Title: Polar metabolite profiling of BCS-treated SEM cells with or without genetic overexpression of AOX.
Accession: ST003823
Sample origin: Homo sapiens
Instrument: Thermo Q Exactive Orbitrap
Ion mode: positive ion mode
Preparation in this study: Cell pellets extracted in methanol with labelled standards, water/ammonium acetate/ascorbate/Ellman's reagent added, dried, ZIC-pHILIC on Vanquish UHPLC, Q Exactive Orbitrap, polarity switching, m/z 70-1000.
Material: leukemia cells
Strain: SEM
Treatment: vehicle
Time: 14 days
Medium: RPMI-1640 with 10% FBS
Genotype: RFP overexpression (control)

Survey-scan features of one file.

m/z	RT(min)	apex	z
208.045	8.34	1.6e6	1
709.066	8.34	1.6e6	1
104.070	8.34	1.6e6	-
209.076	8.34	1.4e6	1
336.052	8.34	1.4e6	-
319.019	8.34	1.4e6	1
446.051	8.34	1.4e6	-
338.340	8.34	1.2e6	1
156.029	8.34	1.1e6	1
146.045	8.34	1.1e6	-
444.054	8.34	1.1e6	-
177.043	8.34	1.0e6	-
448.049	8.34	8.1e5	-
285.046	8.34	7.9e5	-
263.075	8.34	7.3e5	1
173.055	8.34	7.2e5	-
257.076	8.34	7.1e5	1
499.055	8.34	7.0e5	-
497.058	8.34	6.4e5	-
144.029	8.34	6.1e5	-
501.052	8.34	6.0e5	-
232.042	8.37	6.0e6	1
340.045	8.37	2.3e6	-
190.034	8.37	2.2e6	1
148.060	8.37	1.0e6	-
342.042	8.37	9.8e5	-
179.040	8.37	9.8e5	-
191.066	8.37	8.8e5	1
239.139	8.37	8.0e5	-
230.027	8.42	1.8e6	1
132.065	8.57	8.1e5	-
203.066	8.62	6.3e5	1
120.065	8.64	1.1e7	1
102.055	8.64	2.0e6	1
74.060	8.64	1.2e6	-
125.076	8.67	6.6e6	-
107.065	8.67	9.3e5	-
114.091	8.67	8.6e5	-
78.067	8.67	8.2e5	-
104.107	8.70	7.3e5	-
90.055	8.75	7.3e5	-
132.065	8.77	7.7e7	1
86.060	8.79	1.9e6	1
355.066	8.79	1.0e6	1
114.055	8.79	6.0e5	-
132.076	8.82	2.2e7	1
189.196	8.82	1.6e6	1
441.161	8.84	3.1e7	1
280.091	8.84	9.0e5	1
104.107	8.89	7.3e6	1
133.069	8.89	3.0e6	-
249.107	8.89	6.6e5	1
258.109	8.92	1.2e8	1
165.088	8.92	1.9e7	-
156.076	8.92	9.4e6	1
90.055	8.92	8.9e6	1
94.062	8.92	4.1e6	-
232.042	8.92	2.9e6	1
118.079	8.92	2.2e6	-
666.128	8.92	9.9e5	1
230.026	8.92	9.9e5	-
129.066	8.92	9.3e5	-
164.084	8.92	8.9e5	-
442.126	8.92	6.5e5	-
124.999	8.92	6.3e5	-
110.071	8.92	6.3e5	-
333.085	8.94	4.0e7	1
336.089	8.94	6.9e6	1
130.050	8.94	3.2e6	-
147.076	8.94	1.8e6	-
192.050	8.97	6.0e6	1
337.030	8.97	5.3e6	1
319.019	8.97	1.7e6	1
251.036	8.99	1.6e6	-
210.060	8.99	1.2e6	1
486.070	8.99	7.8e5	-
148.004	8.99	6.7e5	-
126.022	9.02	2.2e7	1
129.018	9.02	5.2e6	-
174.039	9.02	3.1e6	1
323.093	9.02	8.6e5	-
368.080	9.04	2.5e6	1
373.035	9.04	1.1e6	-
113.023	9.04	7.3e5	-
394.076	9.07	7.8e5	-
129.018	9.09	5.2e6	1
95.013	9.09	3.4e6	1
170.057	9.12	4.4e7	1
177.039	9.12	3.9e7	1
361.055	9.12	1.3e7	1
141.018	9.12	8.8e6	1
348.068	9.12	7.1e6	1
199.021	9.12	5.4e6	1
194.066	9.12	4.0e6	1
360.059	9.12	3.3e6	-
110.027	9.12	3.2e6	-
101.071	9.12	1.8e6	-
133.060	9.12	1.3e6	-
237.006	9.12	1.2e6	-
255.016	9.12	1.1e6	-
159.028	9.12	8.0e5	-
72.080	9.12	7.2e5	-
147.069	9.12	6.8e5	-
378.082	9.14	4.3e6	1
95.012	9.14	3.9e6	1
377.085	9.16	1.1e6	-
147.070	9.19	1.6e6	-
148.079	9.21	1.3e7	1
101.071	9.21	3.7e6	1
130.050	9.24	2.8e8	1
147.076	9.24	2.2e8	1
131.053	9.24	1.6e7	1
84.044	9.24	1.2e7	1
171.076	9.24	4.7e6	1
148.073	9.24	1.6e6	1
87.055	9.24	1.4e6	-
332.560	9.24	1.2e6	2
664.112	9.26	8.4e6	1
284.028	9.26	1.1e6	2
123.055	9.26	8.4e5	-
848.124	9.26	7.8e5	1
136.061	9.26	7.0e5	-
233.076	9.26	6.6e5	-
116.034	9.29	4.3e6	1
102.127	9.29	8.7e5	-
74.023	9.31	1.0e6	-
133.060	9.34	1.3e8	1
87.055	9.34	1.0e7	1
134.058	9.34	9.9e5	-
375.039	9.34	8.6e5	-
372.043	9.34	6.4e5	-
493.109	9.36	2.2e6	1
88.039	9.36	1.4e6	-
263.087	9.36	8.8e5	1
551.073	9.36	6.9e5	1
189.196	9.36	6.0e5	-
276.997	9.39	1.2e6	-
347.070	9.39	9.8e5	-
133.067	9.39	7.1e5	-
743.085	9.39	6.3e5	-
383.037	9.41	8.9e6	1
90.055	9.41	2.8e6	1
382.041	9.41	2.2e6	-
191.066	9.41	2.1e6	1
399.010	9.41	1.2e6	1
257.076	9.41	9.2e5	1
190.071	9.41	7.8e5	-
224.076	9.43	1.0e6	-
104.070	9.46	6.9e6	1
106.050	9.46	5.1e6	1
162.076	9.46	2.5e6	1
110.057	9.46	1.6e6	-
87.044	9.46	1.4e6	-
86.060	9.46	1.2e6	1
88.112	9.46	1.2e6	1
180.086	9.46	7.7e5	1
76.039	9.46	7.1e5	-
148.060	9.48	7.1e7	-
84.044	9.51	5.6e6	1
118.086	9.51	2.3e6	-
74.096	9.51	1.6e6	-
355.066	9.53	1.4e6	1
252.107	9.53	7.9e5	-
88.075	9.56	7.7e5	-
170.042	9.58	6.1e5	-
148.060	9.61	1.7e8	1
130.050	9.61	8.6e7	1
102.055	9.61	9.0e6	1
154.074	9.61	6.1e6	-
216.063	9.61	2.0e6	1
171.076	9.61	1.9e6	1
74.096	9.61	1.7e6	-
136.063	9.61	1.7e6	-
131.034	9.61	9.1e5	-
149.057	9.61	7.0e5	-
238.044	9.61	6.6e5	-
84.044	9.63	1.1e7	-
173.201	9.63	8.7e5	-
124.999	9.66	8.5e5	-
399.142	9.68	6.0e6	1
118.086	9.68	2.3e6	-
156.042	9.68	6.8e5	-
339.106	9.71	2.0e6	1
176.103	9.71	8.5e5	-
206.055	9.73	2.9e6	1
131.118	9.73	2.3e6	1
98.984	9.73	8.8e5	-
159.076	9.73	7.5e5	-
184.073	9.76	4.2e8	1
367.137	9.76	6.0e7	1
427.103	9.76	2.3e6	1
124.999	9.76	2.1e6	-
114.091	9.76	1.4e6	-
185.070	9.76	1.3e6	-
389.119	9.76	1.0e6	1
130.159	9.78	8.1e5	-
395.159	9.78	7.4e5	-
262.050	9.81	8.9e6	1
134.044	9.81	1.4e6	-
139.055	9.81	8.3e5	-
